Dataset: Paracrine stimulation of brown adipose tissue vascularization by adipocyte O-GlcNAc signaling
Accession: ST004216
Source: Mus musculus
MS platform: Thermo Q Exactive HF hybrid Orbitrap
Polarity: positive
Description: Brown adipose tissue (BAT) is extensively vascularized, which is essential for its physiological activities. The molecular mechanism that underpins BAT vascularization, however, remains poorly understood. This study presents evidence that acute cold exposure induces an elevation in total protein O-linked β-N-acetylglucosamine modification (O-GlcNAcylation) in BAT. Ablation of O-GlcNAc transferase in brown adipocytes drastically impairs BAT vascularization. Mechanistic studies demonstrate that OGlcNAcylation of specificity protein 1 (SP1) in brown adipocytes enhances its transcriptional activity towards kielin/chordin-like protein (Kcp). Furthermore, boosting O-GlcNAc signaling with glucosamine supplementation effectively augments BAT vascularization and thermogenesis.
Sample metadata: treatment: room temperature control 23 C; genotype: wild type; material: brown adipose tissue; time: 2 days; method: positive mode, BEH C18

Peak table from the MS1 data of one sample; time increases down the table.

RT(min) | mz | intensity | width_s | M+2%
9.97 | 560.369 | 4.5e5 | 2 | -
9.97 | 814.632 | 4.2e5 | 7 | -
9.97 | 203.032 | 4.1e5 | 10 | -
9.97 | 315.162 | 3.8e5 | 2 | -
9.97 | 156.100 | 3.4e5 | 7 | -
9.97 | 245.175 | 3.2e5 | 26 | -
9.97 | 347.189 | 3.0e5 | 2 | -
9.97 | 106.086 | 3.2e6 | 9 | -
9.97 | 322.250 | 1.3e6 | 3 | -
9.97 | 71.072 | 1.0e6 | 3 | -
9.97 | 290.303 | 9.0e5 | 3 | -
9.97 | 71.073 | 6.9e5 | 2 | -
9.97 | 76.568 | 6.4e5 | 2 | -
9.97 | 455.334 | 5.0e5 | 2 | -
9.97 | 565.567 | 5.0e5 | 4 | -
9.97 | 321.243 | 5.0e5 | 3 | -
9.97 | 348.129 | 4.4e5 | 7 | -
9.97 | 339.288 | 4.3e5 | 6 | -
9.97 | 76.569 | 4.3e5 | 3 | -
9.98 | 100.112 | 2.4e6 | 30 | -
9.98 | 589.565 | 1.4e6 | 3 | -
9.98 | 241.177 | 6.0e5 | 11 | -
9.98 | 329.352 | 4.1e5 | 2 | -
9.98 | 587.549 | 4.0e5 | 3 | -
9.98 | 128.071 | 3.7e5 | 10 | -
9.99 | 352.246 | 2.7e6 | 8 | -
9.99 | 279.102 | 2.4e6 | 86 | -
9.99 | 266.173 | 1.5e6 | 7 | -
9.99 | 140.068 | 9.8e5 | 8 | -
9.99 | 303.249 | 8.1e5 | 7 | -
10.00 | 210.110 | 1.9e6 | 7 | -
10.00 | 333.279 | 1.5e6 | 2 | -
10.00 | 297.279 | 3.1e5 | 7 | -
10.01 | 350.305 | 4.2e6 | 2 | -
10.01 | 327.227 | 3.9e6 | 3 | -
10.01 | 336.185 | 3.8e6 | 4 | 45
10.01 | 380.209 | 3.2e6 | 3 | 32
10.01 | 619.438 | 1.5e6 | 3 | -
10.01 | 293.284 | 1.2e6 | 2 | -
10.01 | 341.178 | 1.1e6 | 4 | -
10.01 | 186.149 | 9.7e5 | 97 | -
10.01 | 333.291 | 8.7e5 | 2 | -
10.01 | 463.282 | 6.2e5 | 7 | -
10.01 | 368.201 | 6.1e5 | 4 | -
10.01 | 587.489 | 5.9e5 | 2 | -
10.01 | 593.599 | 5.4e5 | 2 | -
10.01 | 377.212 | 5.4e5 | 3 | -
10.01 | 335.187 | 5.4e5 | 3 | -
10.01 | 300.290 | 4.4e5 | 4 | -
10.01 | 155.107 | 4.2e5 | 28 | -
10.01 | 148.097 | 3.9e5 | 8 | -
10.01 | 288.287 | 3.6e5 | 5 | -
10.01 | 399.178 | 3.5e5 | 5 | -
10.01 | 362.237 | 3.4e5 | 2 | -
10.01 | 247.242 | 3.0e5 | 3 | -
10.02 | 603.467 | 4.5e6 | 3 | 10
10.02 | 337.259 | 4.3e6 | 4 | 10
10.02 | 369.209 | 4.0e6 | 3 | 12
10.02 | 619.614 | 3.6e6 | 2 | -
10.02 | 617.511 | 3.4e6 | 4 | 13
10.02 | 353.236 | 2.6e6 | 4 | -
10.02 | 348.266 | 2.6e6 | 3 | -
10.02 | 339.220 | 2.6e6 | 3 | -
10.02 | 316.318 | 2.3e6 | 3 | -
10.02 | 378.209 | 2.1e6 | 4 | -
10.02 | 265.253 | 1.8e6 | 3 | -
10.02 | 355.368 | 1.7e6 | 3 | -
10.02 | 77.576 | 1.7e6 | 3 | -
10.02 | 305.245 | 1.6e6 | 3 | -
10.02 | 355.193 | 1.5e6 | 3 | -
10.02 | 612.556 | 1.4e6 | 3 | -
10.02 | 367.216 | 1.4e6 | 3 | -
10.02 | 77.577 | 1.2e6 | 2 | -
10.02 | 83.072 | 1.2e6 | 3 | -
10.02 | 311.309 | 1.1e6 | 2 | -
10.02 | 643.527 | 1.1e6 | 4 | -
10.02 | 368.212 | 1.0e6 | 3 | -
10.02 | 641.596 | 8.9e5 | 2 | -
10.02 | 591.583 | 8.8e5 | 2 | -
10.02 | 305.233 | 8.6e5 | 3 | -
10.02 | 83.072 | 8.3e5 | 3 | -
10.02 | 618.442 | 7.2e5 | 3 | -
10.02 | 485.264 | 6.0e5 | 3 | -
10.02 | 162.113 | 3.4e5 | 14 | -
10.02 | 638.572 | 3.3e5 | 3 | -
10.02 | 213.185 | 3.0e5 | 3 | -
10.03 | 391.284 | 3.2e6 | 3 | -
10.03 | 353.249 | 4.8e5 | 7 | -
10.03 | 439.255 | 3.0e5 | 7 | -
10.04 | 739.606 | 4.8e6 | 2 | -
10.04 | 345.240 | 3.2e6 | 3 | -
10.04 | 149.024 | 2.7e6 | 27 | -
10.04 | 413.266 | 2.3e6 | 3 | -
10.04 | 279.159 | 2.2e6 | 70 | -
10.04 | 690.601 | 1.9e6 | 2 | -
10.04 | 267.268 | 1.9e6 | 3 | -
10.04 | 95.323 | 1.7e6 | 2 | -
10.04 | 365.324 | 1.7e6 | 2 | -
10.04 | 347.125 | 1.6e6 | 81 | -
10.04 | 325.143 | 1.3e6 | 24 | -
10.04 | 95.324 | 1.2e6 | 2 | -
10.04 | 296.219 | 1.1e6 | 9 | -
10.04 | 194.115 | 8.2e5 | 8 | -
10.04 | 404.374 | 7.1e5 | 2 | -
10.04 | 241.177 | 6.8e5 | 160 | -
10.04 | 679.518 | 6.6e5 | 3 | -
10.04 | 267.157 | 5.4e5 | 7 | -
10.04 | 695.490 | 5.1e5 | 2 | -
10.04 | 305.157 | 5.0e5 | 179 | -
10.04 | 662.570 | 4.8e5 | 2 | -
10.04 | 285.279 | 4.0e5 | 2 | -
10.04 | 365.136 | 3.7e5 | 11 | -
10.04 | 89.827 | 3.2e5 | 2 | -
10.05 | 301.141 | 1.9e6 | 62 | -
10.05 | 217.105 | 1.1e6 | 173 | -
10.05 | 393.298 | 1.0e6 | 2 | -
10.05 | 371.316 | 1.0e6 | 2 | -
10.05 | 224.186 | 9.1e5 | 168 | -
10.05 | 131.107 | 7.5e5 | 211 | -
10.05 | 378.289 | 7.4e5 | 3 | -
10.05 | 261.131 | 7.2e5 | 189 | -
10.05 | 195.123 | 5.4e5 | 191 | -
10.05 | 318.240 | 4.8e5 | 8 | -
10.05 | 388.342 | 4.6e5 | 2 | -
10.06 | 443.268 | 1.0e6 | 3 | -
10.06 | 459.241 | 5.4e5 | 2 | -
10.07 | 199.135 | 4.4e5 | 2 | -
10.07 | 125.986 | 8.2e5 | 6 | -
10.07 | 319.194 | 3.0e5 | 12 | -
10.08 | 309.279 | 3.2e5 | 2 | -
10.09 | 336.326 | 3.4e6 | 3 | -
10.09 | 358.308 | 2.4e6 | 3 | -
10.09 | 347.226 | 2.0e6 | 3 | -
10.09 | 363.198 | 1.9e6 | 3 | 34
10.09 | 353.243 | 6.0e5 | 2 | -
10.09 | 362.201 | 5.4e5 | 2 | -
10.09 | 331.248 | 5.1e5 | 2 | -
10.09 | 489.314 | 4.6e5 | 3 | -
10.09 | 376.321 | 3.2e5 | 3 | -
10.09 | 511.295 | 3.1e5 | 3 | -
10.09 | 381.276 | 3.1e5 | 5 | -
10.12 | 256.227 | 5.6e5 | 3 | -
10.12 | 335.167 | 3.0e5 | 8 | -
10.14 | 317.245 | 3.8e5 | 3 | -
10.15 | 125.986 | 9.6e5 | 5 | -
10.16 | 335.226 | 4.7e5 | 2 | -
10.16 | 436.321 | 4.6e5 | 2 | -
10.16 | 351.198 | 3.2e5 | 2 | -
10.20 | 643.528 | 1.3e6 | 6 | 12
10.20 | 638.572 | 5.6e5 | 6 | -
10.21 | 298.310 | 1.6e6 | 3 | -
10.21 | 320.292 | 6.1e5 | 3 | -
10.21 | 184.986 | 4.1e5 | 67 | -
10.24 | 334.308 | 2.2e6 | 4 | -
10.27 | 323.226 | 2.5e6 | 3 | -
10.27 | 355.252 | 9.8e5 | 3 | -
10.27 | 339.198 | 7.3e5 | 3 | -
10.27 | 380.225 | 6.1e5 | 3 | -
10.27 | 329.243 | 5.2e5 | 2 | -
10.27 | 338.201 | 4.2e5 | 3 | -
10.27 | 371.301 | 4.0e5 | 3 | -
10.27 | 370.227 | 3.9e5 | 3 | -
10.27 | 140.068 | 3.2e5 | 3 | -
10.27 | 369.231 | 3.0e5 | 2 | -
10.28 | 371.224 | 1.1e6 | 3 | 19
10.28 | 341.236 | 4.1e5 | 3 | -
10.28 | 341.198 | 3.3e5 | 3 | -
10.29 | 499.275 | 2.6e6 | 3 | -
10.29 | 494.320 | 2.2e6 | 3 | -
10.29 | 477.293 | 1.1e6 | 3 | -
10.29 | 522.352 | 4.9e5 | 3 | -
10.31 | 675.676 | 4.3e6 | 2 | 11
10.31 | 383.400 | 2.2e6 | 3 | -
10.31 | 697.658 | 1.7e6 | 2 | -
10.31 | 206.139 | 1.7e6 | 194 | -
10.31 | 349.241 | 1.5e6 | 2 | -
10.31 | 376.298 | 1.4e6 | 3 | -
10.31 | 422.294 | 1.4e6 | 3 | -
10.31 | 365.214 | 9.3e5 | 2 | -
10.31 | 84.584 | 8.7e5 | 3 | -
10.31 | 220.155 | 7.5e5 | 182 | -
10.31 | 438.267 | 6.5e5 | 3 | -
10.31 | 84.585 | 6.4e5 | 2 | -
10.31 | 344.350 | 5.6e5 | 3 | -
10.31 | 321.315 | 5.5e5 | 2 | -
10.31 | 364.217 | 4.8e5 | 2 | -
10.31 | 90.079 | 4.7e5 | 3 | -
10.31 | 369.384 | 4.1e5 | 3 | -
10.31 | 406.317 | 3.8e5 | 2 | -
10.31 | 90.080 | 3.4e5 | 2 | -
10.31 | 437.270 | 3.0e5 | 3 | -
10.32 | 188.648 | 7.4e5 | 3 | -
10.32 | 619.614 | 6.5e5 | 3 | -
10.32 | 226.674 | 4.2e5 | 3 | -
10.33 | 409.329 | 9.2e5 | 2 | -
10.34 | 643.528 | 7.0e5 | 6 | -
10.36 | 379.318 | 3.5e5 | 3 | -
10.37 | 647.459 | 6.7e5 | 6 | -
10.40 | 125.986 | 1.2e6 | 13 | -
10.41 | 140.962 | 2.6e6 | 38 | -
10.42 | 320.235 | 3.5e5 | 22 | -
10.43 | 209.052 | 4.0e5 | 194 | -
10.44 | 116.107 | 7.2e5 | 173 | -
10.48 | 670.469 | 7.0e5 | 3 | -
10.50 | 133.035 | 4.9e6 | 38 | -
10.50 | 134.997 | 1.6e6 | 36 | -
10.50 | 90.977 | 3.7e5 | 71 | -
10.55 | 125.986 | 1.1e6 | 2 | -
10.56 | 536.167 | 4.9e5 | 2 | -
10.57 | 255.268 | 4.2e5 | 3 | -
10.58 | 101.009 | 4.2e6 | 36 | -
10.58 | 88.076 | 1.3e6 | 8 | -
10.58 | 76.076 | 1.0e6 | 8 | -
10.59 | 161.012 | 4.6e6 | 36 | -
10.59 | 131.962 | 4.5e6 | 36 | -
10.59 | 125.986 | 1.1e6 | 16 | -
10.61 | 340.357 | 1.3e6 | 3 | -
10.62 | 362.339 | 5.8e5 | 3 | -
10.63 | 158.097 | 4.7e5 | 194 | -
10.64 | 366.373 | 1.7e6 | 3 | -
10.64 | 388.355 | 1.2e6 | 3 | -
10.68 | 131.962 | 4.9e6 | 9 | -
10.68 | 100.112 | 2.7e6 | 158 | -
10.68 | 120.980 | 8.4e5 | 41 | -
10.68 | 122.975 | 5.2e5 | 27 | -
10.70 | 593.599 | 4.3e5 | 7 | -
10.72 | 79.021 | 3.1e5 | 154 | -
10.73 | 615.580 | 4.7e5 | 7 | -
10.81 | 131.962 | 4.5e6 | 5 | -
10.82 | 128.071 | 4.1e5 | 79 | -
10.84 | 698.499 | 4.1e5 | 3 | -
10.87 | 426.320 | 4.1e5 | 8 | -
10.88 | 813.685 | 4.0e5 | 7 | -
10.93 | 400.731 | 5.6e5 | 3 | -
10.93 | 762.507 | 4.8e5 | 3 | -
10.94 | 131.962 | 4.6e6 | 8 | -
10.96 | 125.986 | 1.0e6 | 7 | -
10.99 | 730.539 | 5.0e5 | 3 | -
10.99 | 384.746 | 4.1e5 | 3 | -
11.00 | 830.570 | 9.7e5 | 3 | 17
11.00 | 434.762 | 7.4e5 | 3 | -
11.00 | 852.551 | 4.3e5 | 3 | -
11.01 | 131.962 | 4.4e6 | 4 | -
11.01 | 620.531 | 2.9e5 | 7 | -
11.04 | 619.527 | 7.6e5 | 6 | -
11.04 | 788.523 | 6.9e5 | 3 | -
11.04 | 413.738 | 5.1e5 | 3 | -
11.05 | 134.997 | 1.5e6 | 21 | -
11.05 | 756.553 | 1.4e6 | 3 | 12
11.05 | 125.986 | 9.9e5 | 3 | -
11.05 | 397.754 | 8.5e5 | 3 | -
11.05 | 141.031 | 7.3e5 | 170 | -
11.05 | 778.536 | 4.8e5 | 3 | -
11.06 | 283.299 | 4.1e5 | 4 | -
11.06 | 158.154 | 3.2e5 | 172 | -
11.08 | 133.035 | 4.3e6 | 29 | -
11.08 | 806.570 | 1.1e6 | 3 | -
11.08 | 422.762 | 6.9e5 | 3 | -
11.08 | 714.507 | 5.8e5 | 3 | -
11.08 | 376.731 | 4.3e5 | 3 | -
11.09 | 828.552 | 4.3e5 | 3 | -
11.09 | 780.554 | 3.9e5 | 3 | -
11.10 | 125.986 | 1.0e6 | 17 | -
11.13 | 131.962 | 4.6e6 | 3 | -
11.16 | 410.762 | 2.3e6 | 3 | -
11.17 | 782.569 | 4.7e6 | 3 | 12
11.17 | 804.552 | 1.9e6 | 3 | 11
11.17 | 418.748 | 7.9e5 | 3 | -
11.17 | 418.250 | 4.3e5 | 3 | -
11.17 | 402.773 | 4.0e5 | 3 | -
11.19 | 643.286 | 2.9e5 | 26 | -
11.20 | 740.523 | 3.5e5 | 4 | -
11.21 | 389.738 | 3.7e5 | 4 | -
11.23 | 619.527 | 7.0e5 | 5 | -
11.27 | 131.962 | 4.8e6 | 9 | -
11.28 | 134.997 | 1.5e6 | 5 | -
11.30 | 806.570 | 2.2e6 | 3 | 13
11.30 | 422.762 | 1.3e6 | 3 | -
11.30 | 828.552 | 8.5e5 | 3 | -
11.30 | 430.748 | 3.9e5 | 3 | -
11.31 | 207.159 | 4.1e6 | 24 | -
11.31 | 134.997 | 1.4e6 | 3 | -
11.31 | 703.575 | 6.0e5 | 3 | -
11.31 | 371.265 | 4.4e5 | 3 | -
11.31 | 130.086 | 3.7e5 | 180 | -
11.31 | 706.538 | 3.4e5 | 3 | -
11.34 | 401.738 | 1.5e6 | 3 | -
11.35 | 764.522 | 2.1e6 | 3 | 12
11.35 | 680.480 | 5.6e5 | 3 | -
11.35 | 409.724 | 4.7e5 | 3 | -
11.35 | 786.504 | 4.2e5 | 3 | -
11.35 | 701.410 | 3.2e5 | 3 | -
11.35 | 409.226 | 3.0e5 | 3 | -
11.35 | 663.454 | 3.8e6 | 3 | 10
11.35 | 685.435 | 2.3e6 | 3 | 10
11.35 | 832.586 | 2.9e5 | 3 | -
11.36 | 732.554 | 1.7e6 | 3 | 9
11.36 | 385.754 | 5.5e5 | 3 | -
11.36 | 708.512 | 4.4e5 | 3 | -
11.36 | 754.535 | 2.9e5 | 3 | -
11.37 | 134.997 | 1.4e6 | 3 | -
11.40 | 790.538 | 1.5e6 | 4 | 13
11.40 | 414.746 | 1.0e6 | 4 | -
11.40 | 812.521 | 3.2e5 | 3 | -
11.41 | 782.569 | 3.1e6 | 3 | 13
11.41 | 410.762 | 1.2e6 | 3 | -
11.41 | 804.552 | 1.1e6 | 3 | -
11.41 | 418.748 | 3.6e5 | 4 | -
11.42 | 128.071 | 4.0e5 | 14 | -
11.43 | 87.079 | 3.3e5 | 5 | -
11.45 | 131.962 | 4.9e6 | 8 | -
11.45 | 740.523 | 8.2e5 | 3 | -
11.45 | 389.738 | 7.5e5 | 3 | -
11.46 | 134.997 | 1.4e6 | 7 | -
11.46 | 98.097 | 4.2e5 | 178 | -
11.47 | 808.586 | 5.2e5 | 3 | -
11.50 | 398.762 | 4.3e6 | 5 | -
11.50 | 780.551 | 2.5e6 | 5 | 10
11.50 | 406.748 | 1.1e6 | 5 | -
11.50 | 406.250 | 8.4e5 | 4 | -
11.50 | 390.773 | 5.9e5 | 5 | -
11.50 | 369.352 | 4.5e5 | 5 | -
11.50 | 84.284 | 3.7e5 | 4 | -
11.50 | 777.544 | 3.6e5 | 3 | -
11.53 | 766.538 | 6.1e5 | 4 | 14
11.53 | 402.746 | 4.2e5 | 4 | -
11.56 | 716.523 | 6.0e5 | 3 | -
11.57 | 411.770 | 2.3e6 | 4 | -
11.57 | 806.567 | 1.9e6 | 4 | 11
11.57 | 419.756 | 7.7e5 | 3 | -
11.57 | 419.257 | 3.5e5 | 4 | -
11.57 | 377.738 | 3.2e5 | 3 | -
11.57 | 403.781 | 3.0e5 | 5 | -
11.59 | 748.527 | 7.1e5 | 4 | -
11.60 | 393.741 | 4.9e5 | 4 | -
11.61 | 87.082 | 4.3e5 | 7 | -
11.62 | 742.539 | 9.3e5 | 4 | 13
11.62 | 390.746 | 7.3e5 | 4 | -
11.65 | 134.997 | 1.5e6 | 10 | -
11.67 | 587.465 | 4.0e5 | 4 | -
11.67 | 311.331 | 2.9e5 | 4 | -
11.70 | 305.264 | 4.3e5 | 34 | -
11.71 | 141.959 | 5.0e6 | 21 | -
11.71 | 194.115 | 3.4e5 | 23 | -
11.72 | 724.528 | 6.7e5 | 4 | -
11.72 | 381.741 | 5.8e5 | 4 | -
11.74 | 207.159 | 4.2e6 | 39 | -
11.74 | 90.091 | 2.4e6 | 172 | -
11.74 | 304.261 | 2.3e6 | 34 | -
11.74 | 134.997 | 1.7e6 | 12 | -
11.74 | 360.324 | 1.0e6 | 33 | -
11.74 | 352.246 | 7.2e5 | 24 | -
11.74 | 256.040 | 5.8e5 | 34 | -
11.74 | 278.245 | 4.5e5 | 34 | -
11.75 | 101.009 | 4.8e6 | 94 | -
11.75 | 130.159 | 8.3e5 | 197 | -
11.75 | 613.480 | 6.4e5 | 3 | -
11.75 | 296.219 | 4.9e5 | 35 | -
11.75 | 302.245 | 3.5e5 | 34 | -
11.76 | 125.986 | 1.1e6 | 35 | -
11.80 | 537.396 | 7.3e5 | 4 | -
11.80 | 532.440 | 3.8e5 | 3 | -
11.83 | 200.238 | 3.6e5 | 174 | -
11.85 | 559.518 | 3.7e6 | 3 | 7
11.85 | 537.536 | 3.3e6 | 5 | 8
11.85 | 288.245 | 5.2e5 | 4 | -
11.87 | 141.959 | 4.8e6 | 43 | -
11.88 | 436.778 | 6.3e5 | 4 | -
11.90 | 834.602 | 6.4e5 | 5 | -
11.92 | 639.496 | 1.1e6 | 4 | -
11.92 | 386.762 | 5.0e5 | 3 | -
11.92 | 634.541 | 3.7e5 | 4 | -
11.93 | 734.570 | 9.5e5 | 3 | -
11.93 | 128.071 | 3.7e5 | 37 | -
11.93 | 756.551 | 3.0e5 | 3 | -
11.95 | 792.554 | 1.0e6 | 4 | 15
11.95 | 415.754 | 9.5e5 | 5 | -
11.95 | 86.097 | 3.1e5 | 178 | -
11.99 | 760.585 | 3.9e6 | 4 | 12
11.99 | 407.756 | 4.2e5 | 5 | -
12.00 | 399.770 | 1.9e6 | 4 | -
12.00 | 782.567 | 1.5e6 | 4 | 11
12.00 | 391.781 | 4.0e5 | 3 | -
12.00 | 407.258 | 3.9e5 | 4 | -
12.05 | 810.601 | 1.3e6 | 5 | 13
12.05 | 424.778 | 9.8e5 | 5 | -
12.06 | 125.986 | 1.0e6 | 19 | -
12.06 | 832.584 | 5.2e5 | 5 | -
12.06 | 73.064 | 3.9e5 | 3 | -
12.08 | 87.082 | 6.0e5 | 4 | -
12.09 | 134.997 | 1.6e6 | 14 | -
12.10 | 141.089 | 5.1e5 | 169 | -
12.10 | 408.308 | 3.9e5 | 10 | -
12.11 | 768.554 | 1.1e6 | 4 | 12
12.11 | 403.754 | 8.9e5 | 4 | -
12.18 | 420.764 | 8.1e5 | 6 | -
12.18 | 420.265 | 5.2e5 | 6 | -
12.19 | 412.778 | 2.9e6 | 6 | -
12.19 | 808.583 | 2.0e6 | 6 | 12
12.19 | 404.789 | 4.7e5 | 6 | -
